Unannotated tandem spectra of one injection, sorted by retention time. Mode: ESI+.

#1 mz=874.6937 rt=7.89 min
• 184.0726(4)
• 689.6432(100)
• 816.6472(43)

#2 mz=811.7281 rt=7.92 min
• 264.2688(15)
• 265.2723(11)
• 601.6092(3)
• 612.6085(3)
• 613.6112(18)
• 615.6270(3)
• 630.6178(10)
• 631.6205(49)
• 649.6321(8)
• 793.6728(100)

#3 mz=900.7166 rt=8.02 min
• 184.0711(9)
• 715.6562(12)
• 842.6659(100)
• 900.7105(35)

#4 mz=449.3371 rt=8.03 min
• 59.0629(45)
• 343.2361(4)
• 368.3432(2)
• 449.3394(100)

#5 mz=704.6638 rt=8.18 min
• 59.0622(16)
• 184.0668(7)
• 184.0798(4)
• 268.2682(2)
• 313.2777(6)
• 354.4096(2)
• 392.3007(3)
• 407.3131(17)
• 407.3336(3)
• 419.2592(4)
• 424.4846(4)
• 425.4768(10)
• 426.4818(2)
• 426.5036(6)
• 563.5620(4)
• 599.5009(11)
• 628.6160(11)
• 704.6648(100)

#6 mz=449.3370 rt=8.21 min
• 59.0621(43)
• 419.3551(5)
• 428.8335(12)
• 449.3385(100)

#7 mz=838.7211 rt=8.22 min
• 654.6177(7)
• 655.6165(54)
• 658.6360(4)
• 778.6077(10)
• 779.6108(100)

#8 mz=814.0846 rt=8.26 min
• 184.0726(100)
• 264.2671(23)
• 265.2700(16)
• 266.2751(5)
• 424.4852(23)
• 615.6270(7)
• 621.6407(5)
• 630.6201(12)
• 631.6194(8)
• 632.6348(13)
• 633.6384(56)
• 650.6411(8)
• 651.6468(43)
• 651.6879(5)
• 652.6511(8)
• 795.6925(51)
• 796.6837(6)
• 810.6890(5)

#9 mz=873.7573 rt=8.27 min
• 184.0727(18)
• 688.6337(7)
• 815.7023(100)
• 873.7487(21)

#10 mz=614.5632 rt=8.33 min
• 264.2682(100)
• 313.2742(20)
• 327.2899(6)
• 341.3047(25)
• 579.5339(50)
• 597.5422(3)

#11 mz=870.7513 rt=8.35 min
• 59.0631(10)
• 124.9993(4)
• 184.0727(100)
• 264.2685(11)
• 614.6238(11)
• 632.6339(44)
• 650.6447(7)
• 794.6874(100)
• 812.6981(30)
• 867.9224(13)

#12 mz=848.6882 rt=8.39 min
• 184.0731(7)
• 185.0760(3)
• 186.0774(2)
• 650.6461(2)
• 651.6498(10)
• 663.6259(3)
• 668.6603(5)
• 669.6577(33)
• 831.7148(42)
• 848.6934(100)

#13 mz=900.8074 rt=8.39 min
• 88.1138(6)
• 184.0709(11)
• 264.2664(22)
• 614.6263(6)
• 615.6258(6)
• 629.4775(8)
• 632.6353(42)
• 633.6359(30)
• 715.6619(58)
• 794.6865(100)
• 795.6928(95)
• 797.5384(16)
• 812.6971(64)
• 813.6999(50)
• 824.6947(12)
• 840.5836(64)
• 840.7084(26)
• 842.6649(42)

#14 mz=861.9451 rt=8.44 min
• 184.0727(10)
• 264.2716(4)
• 354.4101(70)
• 508.5505(5)
• 634.6390(3)
• 645.6398(5)
• 646.6382(19)
• 662.6166(16)
• 663.6483(6)
• 664.6517(23)
• 675.6323(4)
• 676.6331(89)
• 682.6640(5)
• 803.6443(8)
• 826.7051(100)
• 844.7131(69)
• 858.9334(3)
• 861.9522(19)

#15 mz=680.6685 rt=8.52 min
• 263.2376(5)
• 381.3004(8)
• 383.3156(56)
• 407.3158(77)
• 409.3321(6)
• 495.2669(16)
• 551.3262(21)
• 575.5051(76)
• 607.3906(30)
• 663.4549(100)
• 680.6635(5)

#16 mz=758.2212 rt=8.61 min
• 184.0715(13)
• 221.0805(3)
• 281.0512(17)
• 324.9819(3)
• 339.2931(5)
• 341.0147(4)
• 355.0712(7)
• 367.3096(4)
• 368.4171(2)
• 395.3505(4)
• 415.0243(3)
• 415.0476(5)
• 420.3100(2)
• 420.3379(3)
• 429.0956(8)
• 503.1075(14)
• 617.5986(3)
• 758.2213(100)

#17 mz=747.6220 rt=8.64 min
• 59.0616(30)
• 184.0734(57)
• 185.0792(17)
• 308.2921(10)
• 309.2955(12)
• 311.3062(8)
• 341.2975(6)
• 354.4040(25)
• 355.4136(60)
• 356.4177(30)
• 483.3199(10)
• 605.5601(5)
• 606.5466(100)
• 606.5874(11)
• 627.5452(13)
• 632.5856(6)
• 688.6224(4)

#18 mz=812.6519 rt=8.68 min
• 264.2679(10)
• 339.2884(3)
• 390.2771(5)
• 392.2912(6)
• 421.3673(15)
• 423.3827(12)
• 474.3698(3)
• 614.6200(6)
• 627.5393(3)
• 632.6313(23)
• 650.6457(4)
• 671.6310(11)
• 794.6859(50)
• 812.6594(100)

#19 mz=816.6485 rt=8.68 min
• 184.0729(31)
• 185.0759(4)
• 654.6682(4)
• 675.6286(100)

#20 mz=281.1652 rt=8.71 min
• 121.0273(3)
• 123.0320(4)
• 149.0234(59)
• 150.0260(81)
• 151.0278(100)
• 205.0889(3)
• 206.0894(7)
• 207.0893(19)
• 281.1658(25)

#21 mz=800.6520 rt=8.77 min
• 184.0709(3)
• 264.2642(5)
• 392.2925(5)
• 395.3540(3)
• 409.3618(13)
• 423.3885(3)
• 488.3993(3)
• 522.5991(4)
• 590.5823(3)
• 602.5815(10)
• 620.5903(10)
• 620.6251(5)
• 638.5991(3)
• 638.6321(8)
• 659.6041(11)
• 782.6533(33)
• 782.6965(6)
• 800.6531(100)

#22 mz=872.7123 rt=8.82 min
• 86.0973(1)
• 124.9993(2)
• 184.0716(19)
• 184.8556(1)
• 184.9607(1)
• 185.1665(1)
• 504.3457(1)
• 608.4629(2)
• 689.6421(1)
• 869.9219(6)
• 872.7079(100)

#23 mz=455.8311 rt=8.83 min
• 321.2103(100)
• 354.4092(3)
• 407.3170(24)
• 455.8324(29)

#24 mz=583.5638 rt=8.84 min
• 285.2461(9)
• 296.2924(4)
• 313.2743(85)
• 551.6000(4)
• 565.5521(100)
• 583.5629(67)

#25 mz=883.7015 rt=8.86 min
• 184.0722(12)
• 711.6250(8)
• 835.6141(14)
• 872.7120(100)
• 873.7169(11)
• 883.6985(27)

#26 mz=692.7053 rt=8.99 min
• 59.0623(8)
• 301.1407(3)
• 302.1443(2)
• 413.2649(7)
• 414.2695(10)
• 577.5207(33)
• 634.6461(3)
• 692.7009(100)

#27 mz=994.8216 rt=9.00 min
• 308.2949(33)
• 310.3116(8)
• 566.2346(2)
• 587.5391(6)
• 588.5401(5)
• 589.5566(17)
• 726.5477(5)
• 728.5651(2)
• 894.6898(2)
• 895.7191(2)
• 896.6949(4)
• 934.6106(13)
• 936.6259(2)
• 936.7332(5)
• 936.7731(2)
• 962.7596(2)
• 991.6105(2)
• 994.8125(100)

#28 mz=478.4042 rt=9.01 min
• 88.1129(100)

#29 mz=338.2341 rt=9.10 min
• 59.0629(100)
• 60.0566(4)
• 60.0655(20)
• 60.0822(11)
• 60.0883(9)
• 83.0817(7)
• 135.1173(3)
• 149.0193(9)
• 205.2007(6)
• 246.1886(3)
• 303.3072(15)
• 321.2688(5)
• 321.3075(13)
• 321.3257(16)

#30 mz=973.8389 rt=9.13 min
• 184.0723(10)
• 872.7092(53)
• 873.7094(4)
• 886.7255(100)

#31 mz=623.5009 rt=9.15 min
• 102.1275(13)
• 254.2863(4)
• 255.2915(4)
• 268.3005(9)
• 269.3028(4)
• 287.3116(5)
• 337.2750(7)
• 354.3762(6)
• 355.3753(5)
• 522.5457(6)
• 522.5662(7)
• 536.5764(8)
• 565.6208(4)
• 605.5842(3)
• 605.6440(37)
• 606.6181(4)
• 621.6901(6)
• 623.5067(100)

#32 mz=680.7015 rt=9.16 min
• 439.2009(5)
• 495.2654(22)
• 551.3295(21)
• 607.3911(33)
• 622.6536(6)
• 663.4540(100)

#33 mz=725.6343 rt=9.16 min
• 59.0615(7)
• 335.1089(1)
• 335.1276(3)
• 413.2603(1)
• 605.5492(8)
• 627.5372(10)
• 654.5734(2)
• 665.4371(3)
• 665.4571(2)
• 665.4908(1)
• 707.7014(2)
• 707.7341(3)
• 708.4927(1)
• 725.6401(100)

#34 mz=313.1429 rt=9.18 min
• 91.0555(61)
• 121.0288(6)
• 149.0238(100)
• 205.0842(32)
• 263.2392(6)
• 281.2545(5)
• 313.1475(34)

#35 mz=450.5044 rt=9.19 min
• 59.0627(13)
• 60.0665(3)
• 60.0850(2)
• 142.1620(1)
• 198.2288(1)
• 200.2422(1)
• 282.3268(2)
• 284.3327(2)
• 338.3815(1)
• 340.3818(1)
• 340.4008(1)
• 391.2846(1)
• 415.2093(2)
• 433.2100(2)
• 450.5027(100)

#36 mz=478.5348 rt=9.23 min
• 88.1132(24)
• 478.5363(100)

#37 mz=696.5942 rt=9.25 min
• 339.2902(22)
• 341.3025(2)
• 397.3683(25)
• 581.5376(1)
• 661.6140(48)
• 679.6230(4)
• 696.6006(100)

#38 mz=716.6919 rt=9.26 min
• 59.0620(15)
• 326.3915(1)
• 339.2876(1)
• 575.5395(1)
• 601.5129(2)
• 601.5297(1)
• 609.2853(1)
• 698.7283(1)
• 699.5992(6)
• 714.4088(1)
• 716.6924(100)

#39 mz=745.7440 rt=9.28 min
• 88.1119(5)
• 354.4097(7)
• 355.4117(6)
• 466.5343(51)
• 467.5363(100)
• 604.5403(6)

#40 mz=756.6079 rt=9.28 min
• 337.2421(14)
• 367.3228(1)
• 397.2835(2)
• 418.3113(1)
• 478.5377(4)
• 483.3595(1)
• 696.5900(25)
• 697.5027(1)
• 738.6292(2)
• 739.5737(2)
• 739.6426(1)
• 756.6071(100)

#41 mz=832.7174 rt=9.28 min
• 88.1137(4)
• 184.0723(46)
• 533.4234(5)
• 561.4520(4)
• 573.4891(58)
• 601.5159(100)
• 647.5988(23)
• 649.5391(4)
• 689.6539(6)
• 690.6479(7)
• 691.6501(47)
• 717.6907(14)
• 745.4673(6)
• 773.5474(4)
• 774.6100(5)

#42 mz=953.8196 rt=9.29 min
• 149.0248(6)
• 184.0742(15)
• 205.0826(8)
• 279.1591(30)
• 360.3514(9)
• 640.6303(100)
• 675.6683(26)
• 675.7062(6)
• 846.5333(8)
• 893.7123(5)
• 895.7100(29)

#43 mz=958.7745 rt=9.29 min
• 184.0730(6)
• 301.1395(11)
• 680.6223(39)
• 900.7444(100)

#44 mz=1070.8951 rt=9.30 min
• 413.2653(100)
• 428.2462(4)
• 549.5875(3)
• 589.5434(4)
• 627.5501(4)
• 663.4614(8)
• 680.6238(87)
• 988.8149(13)

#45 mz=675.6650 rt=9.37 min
• 360.3529(16)
• 640.6297(100)
• 675.6679(12)

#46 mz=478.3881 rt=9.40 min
• 88.1128(100)
• 478.3878(84)

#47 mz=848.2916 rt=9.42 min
• 184.0715(13)
• 207.0274(9)
• 221.0840(19)
• 281.0491(4)
• 295.1036(13)
• 296.1038(6)
• 369.1204(3)
• 577.5273(4)
• 661.6319(11)
• 662.6152(25)
• 663.6160(53)
• 747.6957(6)
• 761.6223(4)
• 790.6047(5)
• 790.6258(10)
• 830.7842(4)
• 831.2358(5)
• 848.3031(100)

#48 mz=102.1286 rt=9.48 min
• 58.0681(6)
• 60.0473(78)
• 60.0837(27)
• 74.0980(5)
• 102.1280(100)

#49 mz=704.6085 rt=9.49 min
• 338.3716(5)
• 426.4673(100)
• 480.5509(5)
• 606.5655(3)
• 704.6023(6)

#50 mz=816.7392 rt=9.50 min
• 184.0731(100)
• 185.0752(9)
• 426.4674(58)
• 480.5474(6)
• 517.4134(6)
• 518.4146(6)
• 519.4302(16)
• 574.4927(5)
• 575.4896(10)
• 599.4980(8)
• 600.5054(7)
• 601.5082(11)
• 631.5513(10)
• 631.5836(6)
• 654.6688(7)
• 675.6365(7)
• 756.6071(5)
• 799.6749(13)

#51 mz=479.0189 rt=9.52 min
• 88.1122(100)
• 89.1162(18)
• 419.1559(3)

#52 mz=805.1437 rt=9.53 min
• 59.0671(6)
• 413.2711(7)
• 414.2722(6)
• 480.5483(21)
• 481.5363(9)
• 481.5609(10)
• 500.6887(34)
• 501.6906(16)
• 501.7210(5)
• 612.8853(16)
• 613.8907(15)
• 622.4933(11)
• 689.6255(14)
• 689.6655(8)
• 690.6599(23)
• 787.7407(7)
• 788.6323(4)
• 805.1486(100)

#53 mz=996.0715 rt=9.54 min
• 264.2677(6)
• 480.5484(73)
• 577.5758(5)
• 977.8556(100)
• 996.0701(61)

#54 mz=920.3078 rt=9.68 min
• 207.0336(3)
• 221.0832(15)
• 281.0533(5)
• 295.1034(11)
• 369.1221(12)
• 467.3751(7)
• 491.3723(9)
• 493.3932(4)
• 575.5034(19)
• 601.5101(5)
• 603.5400(35)
• 605.5528(6)
• 757.6362(8)
• 764.6439(9)
• 775.6719(9)
• 885.7753(8)
• 885.8240(6)
• 920.3118(100)

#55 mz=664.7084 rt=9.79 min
• 59.0619(4)
• 284.2923(12)
• 340.3554(5)
• 440.1990(3)
• 495.2610(7)
• 496.2648(15)
• 549.4916(3)
• 551.3212(3)
• 552.3337(16)
• 606.6541(73)
• 607.3813(3)
• 608.3988(19)
• 629.5314(4)
• 629.6566(13)
• 646.6191(10)
• 647.6379(3)
• 647.6622(7)
• 664.7054(100)

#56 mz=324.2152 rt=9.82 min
• 71.0510(5)
• 81.0680(3)
• 86.1026(12)
• 88.1117(6)
• 149.0224(56)
• 205.0892(40)
• 223.1168(2)
• 241.1581(30)
• 279.1611(46)
• 280.2099(10)
• 282.1353(20)
• 282.1696(5)
• 324.2186(100)

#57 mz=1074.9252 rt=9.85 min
• 264.2683(6)
• 612.6093(7)
• 630.6193(13)
• 1056.9186(100)
• 1074.9197(69)

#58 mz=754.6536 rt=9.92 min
• 191.1824(12)
• 339.2888(17)
• 340.2906(23)
• 409.3810(40)
• 453.4141(14)
• 454.4229(29)
• 454.4469(12)
• 455.4375(17)
• 467.4167(13)
• 481.4227(93)
• 495.4409(73)
• 509.4513(99)
• 523.4755(12)
• 537.4868(40)
• 551.4963(27)
• 565.5059(20)
• 574.5508(15)
• 719.6817(100)

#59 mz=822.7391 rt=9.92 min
• 520.4370(2)
• 522.4467(2)
• 523.4664(6)
• 524.4680(4)
• 525.4730(4)
• 548.4710(3)
• 548.4989(3)
• 549.4796(6)
• 550.4796(5)
• 551.4874(6)
• 576.4973(8)
• 577.4951(5)
• 577.5235(2)
• 578.4972(3)
• 579.5298(3)
• 605.5367(4)
• 805.7061(4)
• 822.7328(100)

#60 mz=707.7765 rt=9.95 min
• 88.1126(7)
• 340.3591(4)
• 508.5764(4)
• 509.5810(10)
• 620.6662(100)
• 707.7703(37)

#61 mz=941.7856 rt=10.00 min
• 88.1128(100)
• 89.0722(5)
• 89.1162(10)
• 573.4998(4)
• 599.5005(4)
• 853.7305(4)
• 875.6826(4)
• 875.7214(5)
• 924.7628(4)
• 938.8337(4)

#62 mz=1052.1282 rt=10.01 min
• 508.5808(92)
• 625.6385(6)
• 633.6388(5)
• 1033.9187(28)
• 1052.1339(100)

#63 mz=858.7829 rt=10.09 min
• 263.2357(3)
• 468.5129(6)
• 559.4725(30)
• 561.4894(100)
• 563.5042(26)
• 571.4732(4)
• 573.4903(44)
• 575.5042(17)
• 585.4895(28)
• 587.5051(41)
• 589.5185(5)
• 599.5045(48)
• 601.5207(22)
• 823.7226(5)
• 841.7319(42)

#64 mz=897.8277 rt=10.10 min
• 261.2225(4)
• 550.4941(4)
• 574.4927(6)
• 575.5071(16)
• 576.5093(29)
• 597.4908(30)
• 598.4935(58)
• 599.5060(56)
• 600.5093(100)
• 601.5225(32)
• 602.5249(62)
• 623.4999(5)
• 624.5092(9)
• 625.5181(6)
• 626.5258(13)
• 862.7381(11)
• 880.7508(93)
• 894.9010(4)

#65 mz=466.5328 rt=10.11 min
• 300.3257(11)
• 312.3309(2)
• 338.3670(1)
• 340.3978(2)
• 342.3680(1)
• 356.3892(22)
• 466.5325(100)

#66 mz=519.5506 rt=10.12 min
• 67.0557(58)
• 67.0613(30)
• 71.0534(62)
• 81.0696(50)
• 95.0878(27)
• 97.1040(59)
• 109.1000(29)
• 111.1197(29)
• 123.1137(71)
• 137.1322(43)
• 501.5345(100)
• 501.5497(62)

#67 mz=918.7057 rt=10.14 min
• 88.1126(81)
• 89.0720(6)
• 89.1156(13)
• 575.4854(5)
• 601.5237(2)
• 831.6144(3)
• 852.7130(3)
• 852.7436(4)
• 859.7498(4)
• 901.7592(2)
• 918.6964(100)

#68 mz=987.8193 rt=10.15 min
• 575.5032(5)
• 902.7197(12)
• 902.7397(7)
• 902.7700(6)
• 927.7022(100)
• 928.6923(10)
• 928.7358(4)
• 929.7682(13)
• 987.8327(27)

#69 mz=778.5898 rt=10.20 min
• 116.1436(25)
• 209.0153(1)
• 221.0455(5)
• 390.2720(2)
• 461.2950(2)
• 473.3233(4)
• 479.3108(2)
• 491.3456(3)
• 507.4823(1)
• 519.4774(2)
• 521.4448(2)
• 592.6320(2)
• 605.5575(4)
• 637.5463(3)
• 663.6342(2)
• 743.6118(10)
• 743.6433(8)
• 778.5955(100)

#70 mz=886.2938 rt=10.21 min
• 184.0759(2)
• 564.5024(2)
• 580.8268(5)
• 581.8363(45)
• 582.8442(4)
• 587.5107(2)
• 588.5014(2)
• 600.5092(2)
• 601.5094(2)
• 612.8888(2)
• 613.8963(27)
• 614.8936(2)
• 886.3005(100)

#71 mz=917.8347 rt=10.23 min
• 88.1135(11)
• 89.1172(1)
• 325.2068(1)
• 575.5291(1)
• 604.5383(1)
• 606.5634(1)
• 637.4246(1)
• 827.6459(1)
• 882.7493(1)
• 900.7794(1)
• 914.9005(1)
• 917.8310(100)

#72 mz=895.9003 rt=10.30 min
• 88.1126(100)
• 89.1153(36)
• 550.4885(25)
• 551.5021(95)
• 574.4824(20)
• 591.8251(27)
• 593.8318(27)
• 594.8475(23)
• 595.8622(24)
• 599.5074(37)
• 609.8599(27)
• 623.4933(35)
• 623.5167(20)
• 827.6883(20)
• 827.7250(53)
• 836.6194(32)
• 860.7225(32)
• 879.7493(24)

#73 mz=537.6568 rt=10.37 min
• 284.3310(39)
• 285.3342(41)
• 535.7187(7)
• 535.9066(100)

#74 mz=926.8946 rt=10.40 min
• 536.6117(100)
• 601.5195(7)
• 603.5346(5)
• 604.5386(13)
• 605.5391(12)
• 626.5244(5)
• 627.5299(14)
• 629.5479(8)
• 909.7826(13)

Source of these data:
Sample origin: Mus musculus
Material: dorsal root ganglia
Time: 24 weeks of age
Strain: C57BL/6
Treatment: high-fat diet
Data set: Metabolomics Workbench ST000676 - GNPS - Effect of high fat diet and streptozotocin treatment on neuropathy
